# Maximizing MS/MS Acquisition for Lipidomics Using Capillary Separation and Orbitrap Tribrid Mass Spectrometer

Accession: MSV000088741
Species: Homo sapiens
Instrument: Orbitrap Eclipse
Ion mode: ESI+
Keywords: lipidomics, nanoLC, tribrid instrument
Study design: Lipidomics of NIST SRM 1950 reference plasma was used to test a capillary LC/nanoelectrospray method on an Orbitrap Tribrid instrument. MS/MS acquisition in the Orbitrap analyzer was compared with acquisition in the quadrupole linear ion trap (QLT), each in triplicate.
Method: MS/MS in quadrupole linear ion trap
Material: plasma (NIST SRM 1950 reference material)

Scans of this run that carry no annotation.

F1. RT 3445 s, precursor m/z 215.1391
42.9071; 100
54.9361; 195
57.0591; 124
68.9970; 137
73.0040; 116
80.9990; 90
95.1040; 158
99.0191; 156
100.0630; 347
121.0400; 811
127.1270; 125
128.1611; 222
159.0611; 110
173.1381; 101
180.0351; 201
187.0090; 162
197.0721; 125
215.1420; 999

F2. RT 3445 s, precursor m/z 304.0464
54.9700; 75
69.0841; 474
80.9961; 40
83.1180; 62
99.0970; 109
111.0380; 999
113.0160; 156
118.9760; 38
131.9180; 40
159.9970; 50
160.9470; 39
174.8860; 45
185.2211; 44
215.0831; 109
216.0671; 49
217.1640; 74
219.0660; 73
286.3210; 43

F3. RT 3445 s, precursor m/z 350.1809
56.9560; 356
99.0101; 999
120.1410; 291
147.0570; 696
148.9631; 579
150.9260; 322
163.9670; 366
180.0350; 521
181.0110; 502
182.9481; 283
206.0310; 271
207.7720; 291
218.8670; 424
229.0141; 794
243.0620; 657
261.1611; 384
306.1340; 352
332.1660; 503

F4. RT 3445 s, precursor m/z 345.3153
95.0040; 140
109.0390; 190
118.1120; 139
123.0511; 155
127.1260; 137
149.0050; 293
156.9641; 182
175.1191; 135
177.1331; 189
197.0371; 204
211.2210; 147
214.8891; 323
221.9971; 999
254.8280; 171
270.1300; 137
275.2730; 146
327.1241; 305
328.8300; 141

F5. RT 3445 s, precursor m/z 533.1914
91.0430; 175
137.0070; 167
148.9951; 535
167.0510; 304
168.0620; 444
220.9940; 624
222.1021; 721
224.7890; 578
225.1040; 394
225.8950; 779
226.8480; 276
239.0511; 999
239.9431; 915
296.1841; 245
299.1070; 473
299.8090; 218
300.1600; 409
355.9660; 435

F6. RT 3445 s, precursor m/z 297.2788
54.9670; 123
56.9870; 187
69.0760; 141
73.0310; 141
81.0380; 167
91.0311; 280
92.9970; 100
95.0751; 92
97.1060; 116
111.0590; 98
225.1060; 309
225.8021; 77
226.1230; 88
227.0421; 999
229.0240; 144
281.0370; 81
282.8500; 90
283.2070; 93

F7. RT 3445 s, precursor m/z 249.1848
79.0560; 328
81.0810; 649
85.9180; 289
87.0540; 362
98.9290; 266
101.0180; 783
114.9050; 294
132.9111; 460
158.8971; 229
160.9940; 389
162.0680; 591
165.9240; 492
190.1210; 808
194.1070; 666
204.0811; 796
205.9940; 974
221.9931; 758
231.9220; 999

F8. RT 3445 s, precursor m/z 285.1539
57.0031; 210
62.9320; 141
71.0290; 118
99.0031; 359
116.9310; 122
142.0310; 327
143.0161; 189
144.0780; 163
159.9710; 999
160.8600; 161
169.8800; 260
172.0510; 142
213.8820; 97
215.9250; 532
222.9250; 116
234.0440; 124
244.0531; 135
268.8790; 492

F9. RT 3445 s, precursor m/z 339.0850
56.9860; 999
68.9920; 492
71.0600; 359
83.1100; 730
84.9701; 356
95.1070; 570
97.0411; 790
111.1071; 499
123.1050; 486
163.2131; 286
212.9340; 290
218.9451; 317
223.8650; 292
226.0961; 769
243.8030; 288
244.1710; 404
286.0831; 340
311.0070; 563

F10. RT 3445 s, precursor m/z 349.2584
90.9760; 79
98.9951; 87
112.9500; 53
127.0400; 75
136.9680; 47
147.0421; 999
149.1050; 273
163.0250; 87
195.0681; 47
211.1400; 68
213.1810; 77
219.2650; 66
228.8620; 275
229.2420; 112
264.9540; 51
270.7460; 49
288.9441; 125
330.9850; 67

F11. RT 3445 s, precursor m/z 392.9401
90.9640; 271
148.9140; 999
150.1071; 932
159.0270; 308
161.0850; 265
163.9801; 228
217.1110; 220
242.0110; 591
244.1330; 569
244.7480; 510
252.1270; 349
269.9791; 313
293.0561; 245
302.8930; 341
312.7890; 263
334.9470; 413
336.7940; 335
357.0891; 249

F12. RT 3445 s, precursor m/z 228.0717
55.0011; 999
55.9660; 543
56.9971; 258
69.0070; 69
72.9650; 149
74.0110; 96
81.0500; 86
83.0010; 459
83.9720; 475
84.9601; 80
88.0771; 152
95.0310; 106
111.0420; 60
114.1421; 61
120.8850; 64
122.8400; 58
200.1250; 294
211.2310; 67

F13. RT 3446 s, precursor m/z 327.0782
56.9070; 81
72.9661; 127
84.8711; 46
95.0491; 35
98.9240; 242
111.1081; 60
153.0521; 50
154.1071; 90
175.0150; 44
221.0910; 845
225.0341; 285
226.9180; 36
229.1300; 57
230.2321; 47
232.7671; 36
239.0040; 999
240.1270; 36
251.0661; 45

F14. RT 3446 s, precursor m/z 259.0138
56.9370; 406
81.0630; 364
95.0540; 417
98.9260; 375
101.0420; 603
111.1520; 488
129.0230; 629
135.0871; 458
146.9601; 413
158.9500; 521
163.0100; 334
175.0640; 850
201.0421; 283
216.9800; 376
223.0140; 265
231.1380; 367
240.8741; 312
259.0110; 999

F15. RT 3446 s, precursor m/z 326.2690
56.9911; 322
59.0340; 999
71.0110; 348
80.9871; 98
83.1070; 77
84.9130; 182
89.0060; 277
109.0050; 58
115.1130; 80
117.0380; 143
121.0161; 182
133.0821; 76
141.0060; 85
165.0770; 139
175.1260; 76
183.0781; 326
241.9850; 136
253.8611; 65

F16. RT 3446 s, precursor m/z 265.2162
54.8910; 467
56.9950; 641
59.0501; 551
68.9611; 458
94.9840; 999
101.0921; 574
135.0980; 951
145.0910; 465
148.9880; 617
159.1541; 898
161.8511; 460
177.1170; 769
189.0650; 479
194.9641; 515
205.1840; 501
219.1200; 861
222.9351; 810
246.9451; 554

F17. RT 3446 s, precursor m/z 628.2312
149.0351; 344
221.1371; 285
223.0810; 999
225.1391; 449
226.0661; 377
226.9890; 346
238.9011; 408
239.9760; 341
240.9570; 243
241.2570; 343
295.3050; 235
297.0830; 413
298.0720; 242
299.0611; 264
355.2140; 234
371.0610; 283
371.9700; 249
373.1781; 365

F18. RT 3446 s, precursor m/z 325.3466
56.9840; 999
69.0550; 394
71.0400; 371
85.0581; 215
87.0480; 109
95.0150; 137
96.9500; 375
100.9340; 118
121.9770; 135
135.0440; 141
157.0530; 139
165.1310; 108
166.8620; 110
233.0040; 105
245.9551; 147
264.9240; 126
297.1860; 151
307.2291; 194

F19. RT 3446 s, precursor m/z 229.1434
69.0120; 316
69.9811; 321
94.8911; 209
97.9760; 156
100.0780; 999
109.1260; 426
113.0171; 216
114.0340; 223
115.0100; 164
142.1201; 183
148.0591; 173
151.9640; 285
156.0020; 235
159.1131; 252
167.0220; 220
170.0811; 234
184.0330; 451
202.0090; 568

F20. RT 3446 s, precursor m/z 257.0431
54.9340; 327
56.9180; 999
69.0520; 506
71.0660; 549
81.1050; 226
83.0101; 359
84.9351; 222
89.0500; 173
95.0360; 330
104.9740; 217
108.1450; 240
142.1161; 458
159.0490; 197
183.0530; 460
187.1001; 201
201.1000; 195
211.0770; 260
239.0420; 217

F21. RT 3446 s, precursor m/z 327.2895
66.9400; 48
84.9801; 76
95.0370; 92
98.8761; 999
116.9750; 34
151.9821; 32
153.0430; 179
171.0080; 85
174.9771; 201
215.2100; 46
228.0710; 34
229.0871; 82
232.9111; 467
250.8980; 99
251.2401; 109
284.9361; 45
298.9700; 33
309.0440; 55

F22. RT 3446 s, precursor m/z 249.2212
56.9940; 498
59.0340; 202
68.9681; 110
86.0180; 509
109.0610; 124
118.0090; 757
123.1070; 193
133.1661; 122
135.0280; 133
136.8860; 112
149.1140; 142
158.9940; 146
161.0560; 982
175.0000; 198
193.0250; 999
203.1081; 104
221.1030; 104
231.0880; 183

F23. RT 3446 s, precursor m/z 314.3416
54.8960; 498
56.9640; 40
79.1050; 38
81.0831; 294
85.0410; 18
91.0711; 999
92.0130; 515
96.9731; 20
99.0170; 84
107.0530; 19
111.1380; 23
149.0350; 340
150.0380; 287
153.0100; 25
224.1040; 17
225.0690; 650
225.9080; 27
227.9160; 17

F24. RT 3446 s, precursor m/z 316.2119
54.9280; 804
56.9851; 999
80.8990; 571
82.0750; 275
84.1080; 321
91.0681; 379
92.0641; 514
102.0101; 565
107.1091; 256
139.1520; 881
140.0750; 281
159.1070; 324
185.0401; 251
202.9330; 309
216.0960; 463
243.7840; 250
259.9821; 243
298.8251; 281

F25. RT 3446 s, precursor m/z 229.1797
54.9871; 74
56.9241; 28
68.9940; 143
71.0431; 21
72.9510; 32
81.0731; 20
82.9970; 43
88.0651; 50
95.0750; 34
97.1060; 20
100.0950; 999
108.0130; 74
109.1230; 25
114.0460; 138
114.9641; 82
142.0620; 27
144.9841; 20
151.0411; 43

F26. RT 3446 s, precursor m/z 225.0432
73.0250; 547
79.0920; 143
91.0870; 324
93.0940; 178
94.0930; 243
94.9980; 171
120.8830; 163
140.0191; 408
148.9951; 583
149.9850; 999
164.1680; 197
168.0270; 169
182.0150; 140
196.8781; 162
197.9920; 230
206.0030; 184
209.8530; 229
212.0620; 140

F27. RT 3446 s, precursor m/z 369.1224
57.0401; 117
71.0970; 144
73.0331; 603
73.9460; 162
91.0061; 605
92.0080; 171
101.0450; 358
111.0400; 661
112.0410; 246
129.0760; 500
129.9101; 160
147.0140; 408
168.1481; 119
285.0270; 303
285.8680; 999
299.9100; 131
301.8411; 123
356.0981; 493

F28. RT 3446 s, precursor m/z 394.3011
71.0161; 478
98.9851; 495
192.0491; 465
195.1751; 343
205.2300; 473
219.0650; 337
220.1680; 761
227.1850; 790
235.0451; 596
247.2030; 464
253.0160; 366
289.0460; 757
305.2180; 373
330.1900; 353
334.0400; 479
338.1040; 325
359.3340; 999
392.4800; 510

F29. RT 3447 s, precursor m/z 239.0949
73.0450; 253
87.9440; 118
89.0520; 162
90.0741; 95
91.0621; 287
95.0990; 91
98.9540; 86
103.0670; 120
105.0200; 107
105.9190; 94
124.0941; 191
134.1400; 92
154.0320; 218
157.9821; 94
179.9771; 92
194.0411; 107
198.1131; 83
222.0750; 999

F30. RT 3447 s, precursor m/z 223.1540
44.9500; 32
56.9870; 37
72.9940; 163
73.9360; 28
91.0360; 202
92.0540; 42
93.0640; 85
95.1111; 28
121.0850; 29
135.0651; 24
139.0250; 23
145.0560; 24
148.9041; 999
153.0300; 27
177.0031; 69
181.1700; 26
205.0361; 28
209.0050; 58

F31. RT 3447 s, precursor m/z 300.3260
56.9910; 999
69.0320; 181
71.0120; 215
81.9820; 146
83.0780; 128
85.0681; 464
86.0380; 137
97.0700; 385
109.0660; 119
200.1641; 130
216.1710; 174
216.9631; 136
219.1510; 250
240.0470; 169
247.1731; 171
282.1740; 271
283.2900; 137
284.2480; 181

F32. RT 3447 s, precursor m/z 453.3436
123.1221; 180
157.1240; 79
193.0030; 150
208.9741; 156
210.2481; 155
225.9030; 109
251.9980; 79
297.1510; 81
306.3260; 91
310.9861; 121
336.4180; 108
360.4120; 103
369.2020; 396
389.8281; 115
417.9940; 84
425.3040; 99
435.2461; 999
435.6790; 80

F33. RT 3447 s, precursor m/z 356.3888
56.9490; 466
59.0060; 94
71.0231; 367
72.9800; 860
73.9141; 266
91.0181; 877
92.0720; 282
102.1071; 73
111.1250; 77
114.0640; 129
160.9600; 72
177.1150; 79
248.9351; 252
249.2970; 214
269.9530; 159
284.8710; 361
285.2260; 221
285.9641; 999

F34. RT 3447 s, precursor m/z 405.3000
56.9680; 913
71.0400; 999
111.0531; 177
148.9351; 998
223.1931; 282
224.0351; 351
225.0500; 379
226.0281; 243
226.9870; 587
227.9620; 286
229.0111; 163
239.1041; 212
239.9141; 214
240.8611; 406
297.9211; 326
299.7361; 199
316.1111; 172
363.0960; 152

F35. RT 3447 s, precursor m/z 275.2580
71.0870; 370
80.9751; 432
89.0790; 477
94.9891; 999
104.9871; 985
107.0300; 705
121.1510; 517
132.9690; 480
149.0191; 544
159.0430; 384
161.1260; 369
177.1461; 393
187.2031; 323
192.8761; 424
198.9780; 340
201.0560; 714
215.0201; 450
257.1421; 622

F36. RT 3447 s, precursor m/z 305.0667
69.0970; 99
81.0871; 90
111.1230; 156
112.0870; 172
145.0020; 87
160.9360; 131
162.9561; 243
163.9691; 999
179.0631; 96
192.9131; 154
217.0250; 109
218.9111; 177
231.1540; 83
233.0101; 108
244.9431; 130
250.9420; 127
259.1731; 312
262.7641; 129

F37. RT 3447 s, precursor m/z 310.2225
56.9720; 126
58.8980; 999
59.9810; 209
69.0100; 104
97.1351; 89
101.0590; 940
116.9881; 63
149.0680; 77
153.0420; 58
207.7570; 53
209.0061; 93
221.9150; 70
239.2731; 93
249.0070; 52
264.2641; 52
265.0150; 70
269.8190; 86
292.0390; 105

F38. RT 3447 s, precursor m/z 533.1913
90.9870; 267
166.8260; 392
221.1420; 449
222.1510; 220
223.0920; 812
225.1810; 866
225.9911; 252
227.0340; 297
238.9240; 999
239.2560; 368
240.0950; 287
241.1300; 460
297.2830; 374
299.0121; 448
300.9191; 720
356.8540; 231
371.0930; 388
425.0430; 317

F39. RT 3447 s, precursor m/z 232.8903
56.9561; 231
58.9891; 299
85.0090; 551
119.1421; 165
121.0160; 231
141.0390; 173
144.9120; 535
146.9941; 151
159.0570; 181
161.0450; 437
163.0020; 999
173.0690; 240
175.0910; 289
191.1050; 265
194.8361; 180
215.1111; 332
216.9790; 406
218.9590; 465

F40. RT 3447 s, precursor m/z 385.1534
71.0500; 218
72.9960; 152
90.9540; 103
101.0181; 201
111.0200; 713
129.1330; 999
147.0310; 373
169.0240; 70
217.9570; 79
225.9780; 88
227.0540; 123
228.1471; 73
240.1520; 73
241.0930; 97
246.9630; 80
284.9140; 138
298.2101; 104
355.0570; 178

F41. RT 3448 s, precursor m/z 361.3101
83.0170; 301
85.9960; 174
95.1220; 255
109.1140; 205
128.9761; 999
143.0740; 200
163.0710; 910
163.9080; 201
177.0361; 263
184.9570; 414
193.0740; 261
219.9711; 181
229.8080; 165
262.0380; 167
263.2350; 183
297.0750; 178
318.2641; 206
343.1380; 324

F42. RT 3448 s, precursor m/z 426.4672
56.9800; 255
71.0681; 273
90.9210; 102
101.0160; 467
209.1901; 174
210.2230; 125
210.7641; 106
227.0760; 142
228.9520; 999
268.2390; 262
271.0850; 501
279.9950; 120
289.0790; 176
294.2030; 185
349.0230; 222
366.3251; 140
409.4260; 104
412.0750; 193

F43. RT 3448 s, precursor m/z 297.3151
56.9211; 220
72.9701; 284
82.0181; 180
83.0930; 212
86.9400; 115
88.0791; 111
90.9420; 272
95.0801; 204
139.0400; 153
179.1680; 101
200.1970; 104
216.1560; 119
226.0060; 393
227.0271; 445
228.0490; 999
237.9690; 177
252.0351; 136
284.0220; 237

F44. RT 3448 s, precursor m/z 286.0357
56.9740; 318
85.0430; 197
107.0810; 91
119.0660; 79
125.0151; 69
144.9220; 460
159.8431; 80
160.9651; 348
162.9610; 644
170.8931; 76
178.8101; 71
217.0900; 580
218.9621; 999
225.9740; 88
244.1040; 84
244.9951; 307
263.0630; 283
269.8870; 162

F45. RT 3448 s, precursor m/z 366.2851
88.0880; 165
101.0850; 999
150.0470; 137
151.1210; 132
203.8110; 126
243.9200; 132
258.7910; 123
268.0261; 135
270.0021; 312
270.7220; 168
276.1711; 140
304.2060; 176
308.0960; 315
312.1511; 151
324.0180; 163
347.8581; 283
348.1780; 218
349.3820; 231

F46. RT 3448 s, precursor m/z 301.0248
54.9100; 133
109.0720; 241
113.1280; 146
126.1530; 311
133.0261; 169
158.8880; 144
163.1701; 188
173.1530; 151
210.9750; 329
215.0280; 207
216.0650; 186
218.8111; 226
241.1461; 260
242.1140; 999
244.7680; 146
254.9551; 306
259.8360; 214
283.0320; 587

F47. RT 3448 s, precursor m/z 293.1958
57.0190; 28
72.9751; 229
75.0080; 11
90.9820; 232
225.0381; 999
226.9890; 178
228.9340; 16

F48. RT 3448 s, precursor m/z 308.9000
58.9521; 999
91.0410; 37
117.0320; 73
121.0221; 25
123.0090; 69
137.0371; 31
138.8400; 25
164.9701; 58
180.8830; 31
217.0700; 33
220.0431; 30
235.0600; 33
249.0720; 32
252.7901; 41
281.2800; 29
287.2381; 26
290.7220; 44
291.2960; 42

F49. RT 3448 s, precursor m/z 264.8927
57.0080; 856
68.9070; 330
81.0790; 440
109.1050; 264
120.9410; 350
135.0651; 759
144.9690; 310
147.0040; 258
148.9300; 999
153.1140; 268
162.9980; 680
164.0071; 282
173.1400; 316
175.0451; 359
183.1031; 291
209.1920; 280
223.1841; 456
229.0210; 549

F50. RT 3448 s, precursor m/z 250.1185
56.9380; 785
81.0000; 912
100.9551; 778
105.1260; 331
117.9890; 318
130.8831; 313
138.0610; 485
139.9740; 350
144.9321; 303
161.1641; 326
166.1671; 472
194.1891; 421
204.1581; 566
205.9340; 559
208.0221; 337
222.1541; 600
227.1860; 372
232.0870; 999

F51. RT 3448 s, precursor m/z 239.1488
54.9960; 548
57.0140; 999
69.0351; 690
71.0110; 334
72.9520; 223
83.0680; 619
91.0090; 322
95.0861; 288
97.1240; 550
105.0771; 405
109.1010; 335
111.0861; 256
113.1470; 399
121.0370; 547
156.9540; 270
158.9361; 249
199.0840; 370
223.0590; 597

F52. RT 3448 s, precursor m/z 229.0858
54.9240; 121
56.9690; 70
67.0211; 47
68.9791; 299
70.9800; 47
82.9930; 77
89.1201; 45
95.0570; 74
97.1321; 50
100.0270; 638
104.9980; 55
108.0551; 118
114.0820; 184
115.1051; 146
151.1250; 96
154.9700; 56
211.0840; 55
229.0871; 999

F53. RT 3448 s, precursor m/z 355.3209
57.0211; 43
70.9531; 18
72.9940; 667
80.9491; 13
91.0560; 635
93.0881; 30
113.0570; 14
121.0611; 15
174.8290; 12
222.9111; 22
249.1890; 16
268.9430; 168
285.0010; 999
291.0461; 12
302.9440; 17
303.3091; 11
308.9870; 20
337.1600; 20

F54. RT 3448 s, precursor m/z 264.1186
85.0961; 221
101.1160; 468
108.9940; 132
123.0870; 253
132.9561; 137
148.9440; 147
162.0251; 502
170.8200; 143
182.1980; 168
189.9270; 203
194.9140; 159
204.1870; 604
217.9100; 474
220.1550; 255
221.8481; 999
239.0650; 178
245.9790; 134
247.1120; 143

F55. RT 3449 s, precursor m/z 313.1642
54.9390; 307
56.9731; 30
72.9850; 22
81.0510; 180
91.0691; 999
92.0360; 503
99.0490; 27
149.0220; 415
149.9780; 295
152.9491; 13
224.0240; 19
224.7780; 15
225.1440; 398
226.0720; 27
241.0411; 11
242.2640; 17
257.8860; 10

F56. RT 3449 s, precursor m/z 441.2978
58.8990; 82
85.9520; 99
99.0350; 999
99.9901; 260
126.0820; 64
129.9240; 53
153.1231; 119
180.8691; 61
194.2100; 78
249.7561; 62
260.9660; 54
301.2220; 79
314.6690; 52
352.0760; 50
353.1091; 179
385.2201; 61
414.3150; 54
424.2650; 68

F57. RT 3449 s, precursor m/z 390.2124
72.9590; 254
86.0990; 405
99.0570; 364
110.9930; 343
111.9731; 290
131.0830; 248
147.0070; 264
186.7820; 387
187.0960; 300
191.0840; 461
256.1620; 298
259.1071; 303
275.0650; 474
336.1930; 274
343.9450; 257
355.0740; 999
355.3971; 482
373.1411; 318

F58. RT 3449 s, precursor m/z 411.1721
120.9331; 156
129.8740; 145
180.0590; 137
230.9740; 212
241.1631; 240
256.0060; 132
262.0951; 132
263.0601; 155
270.2110; 142
272.9060; 125
273.2330; 213
309.6780; 175
310.1871; 182
326.9770; 999
327.3351; 428
365.2950; 176
369.1000; 835
393.0090; 255

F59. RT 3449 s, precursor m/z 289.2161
54.9811; 182
57.0780; 588
97.0780; 172
99.1190; 999
109.0421; 228
124.9590; 279
147.1080; 381
170.0240; 230
175.1740; 186
175.8680; 171
215.1061; 263
217.1331; 217
220.0221; 179
227.2481; 226
229.0241; 241
233.0150; 206
246.9681; 237
271.2530; 619

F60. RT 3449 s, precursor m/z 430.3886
73.0201; 514
86.0781; 117
91.0101; 283
99.0640; 336
149.0671; 338
158.1260; 87
167.0130; 295
203.2530; 205
204.2240; 90
206.0110; 95
216.1371; 81
225.1770; 73
285.9430; 78
334.8461; 122
342.0291; 360
358.7070; 132
359.3390; 504
360.1110; 999

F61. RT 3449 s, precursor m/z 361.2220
57.0411; 296
71.0470; 233
83.0570; 284
87.0341; 312
98.9421; 656
115.1410; 454
129.0740; 999
141.9120; 302
157.0331; 371
164.0421; 292
184.8881; 938
193.0751; 479
203.2311; 238
265.0740; 284
285.0311; 242
289.1000; 250
327.0331; 369
343.0640; 242

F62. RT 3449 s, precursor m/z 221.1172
57.0060; 55
72.9520; 999
74.0350; 510
86.9761; 79
90.9380; 918
92.0701; 525
95.0200; 39
105.0281; 52
108.0060; 48
110.1420; 38
140.0720; 114
152.0970; 51
166.0011; 35
176.0540; 60
179.8870; 40
193.9561; 60
204.0920; 300
207.8251; 40

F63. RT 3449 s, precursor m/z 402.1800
72.9930; 229
99.0950; 908
100.0420; 473
148.9650; 280
149.9371; 165
167.0680; 272
171.0780; 238
221.0330; 342
222.1360; 485
225.0350; 737
226.0271; 909
239.1351; 570
240.0230; 718
295.0180; 182
296.1180; 999
299.0461; 202
300.0080; 425
314.0690; 236

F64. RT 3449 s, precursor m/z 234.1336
44.9140; 130
54.9140; 155
57.0420; 124
70.9080; 57
83.0731; 128
84.9251; 131
98.9600; 91
100.0440; 57
100.9720; 111
111.0630; 528
117.1050; 71
129.0681; 85
147.1431; 67
155.0300; 769
173.0420; 999
188.1431; 60
198.9620; 117
217.0550; 874

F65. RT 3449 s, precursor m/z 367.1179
56.9531; 145
58.9380; 151
68.9881; 63
71.0130; 47
74.9730; 36
84.9171; 158
97.0401; 44
197.0401; 110
226.0010; 616
243.1200; 46
244.0830; 999
245.0821; 35
261.0330; 47
284.0750; 34
285.0860; 33
296.1501; 35
320.9601; 61
330.9500; 43

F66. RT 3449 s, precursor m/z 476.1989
148.9970; 612
166.8701; 573
168.9740; 665
222.1641; 447
223.9621; 480
225.0010; 572
226.8890; 441
239.0820; 426
240.0660; 670
241.1690; 816
296.0900; 765
297.1870; 619
297.9771; 863
300.1241; 714
300.9890; 814
302.0651; 800
371.9090; 730
372.2831; 999

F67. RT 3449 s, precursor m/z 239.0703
59.0501; 129
69.0781; 81
71.0560; 69
73.0580; 418
81.0280; 71
89.0391; 318
91.0350; 623
95.0890; 189
105.1090; 375
108.9210; 148
119.0440; 74
123.0281; 134
132.9901; 181
149.0481; 96
150.9550; 102
161.0420; 67
169.1681; 62
221.1071; 999

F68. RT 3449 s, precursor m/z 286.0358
57.0020; 180
62.9480; 201
68.9170; 692
72.9980; 246
94.9850; 176
98.9430; 999
111.1340; 776
113.0500; 180
125.0521; 196
160.9590; 236
161.9400; 856
163.0150; 410
171.9931; 225
174.9210; 221
217.9670; 359
227.0800; 176
269.1710; 404
270.9580; 177

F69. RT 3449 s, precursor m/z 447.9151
72.9790; 219
74.9420; 111
98.9530; 999
149.0830; 239
150.0900; 145
208.9161; 503
210.9461; 321
284.2020; 79
320.7610; 399
341.9700; 95
346.0191; 97
355.2881; 71
359.8300; 160
360.9861; 316
361.3321; 131
361.9180; 626
362.3930; 163
430.8571; 125

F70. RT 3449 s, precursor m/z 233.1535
56.9380; 640
58.9800; 656
68.9210; 448
84.8950; 627
94.9150; 276
104.9831; 290
121.0830; 256
132.8620; 257
135.1531; 393
159.0050; 573
160.9591; 333
163.0100; 999
171.0601; 365
177.0110; 495
204.8810; 289
215.0520; 966
217.0001; 294
219.1050; 486

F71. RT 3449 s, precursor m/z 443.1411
56.8950; 53
71.0491; 110
81.1050; 16
91.0100; 10
121.0301; 53
139.0820; 128
148.9760; 20
156.9461; 16
167.0510; 20
185.0760; 277
203.1490; 999
203.9050; 17
221.1200; 17
222.0020; 26
238.9950; 18
240.1410; 31
315.2010; 25

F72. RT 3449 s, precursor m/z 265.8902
54.9060; 348
56.9810; 88
69.0680; 53
81.0540; 40
83.0580; 46
94.9501; 20
97.0400; 31
99.0041; 999
107.1191; 26
111.0410; 26
121.1151; 16
167.0150; 20
196.8671; 24
207.8631; 16
209.2240; 22
227.0910; 23
240.9240; 34
251.0551; 18

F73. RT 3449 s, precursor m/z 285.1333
56.9530; 335
62.9760; 140
70.9940; 196
88.0791; 144
98.9801; 365
112.0240; 128
116.9080; 182
125.0260; 152
131.9580; 129
142.1230; 219
143.0321; 152
159.9691; 999
160.9741; 165
170.0800; 134
216.0020; 733
233.9200; 164
268.9180; 800
270.8360; 166

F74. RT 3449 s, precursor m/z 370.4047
72.9530; 115
90.9940; 100
98.9930; 40
149.0610; 786
150.0080; 523
167.0101; 653
168.0690; 489
225.1520; 49
281.2020; 58
282.0200; 337
283.0200; 58
284.1741; 58
289.0741; 41
298.0840; 44
298.9741; 259
300.0691; 999
326.9250; 44
328.0520; 307
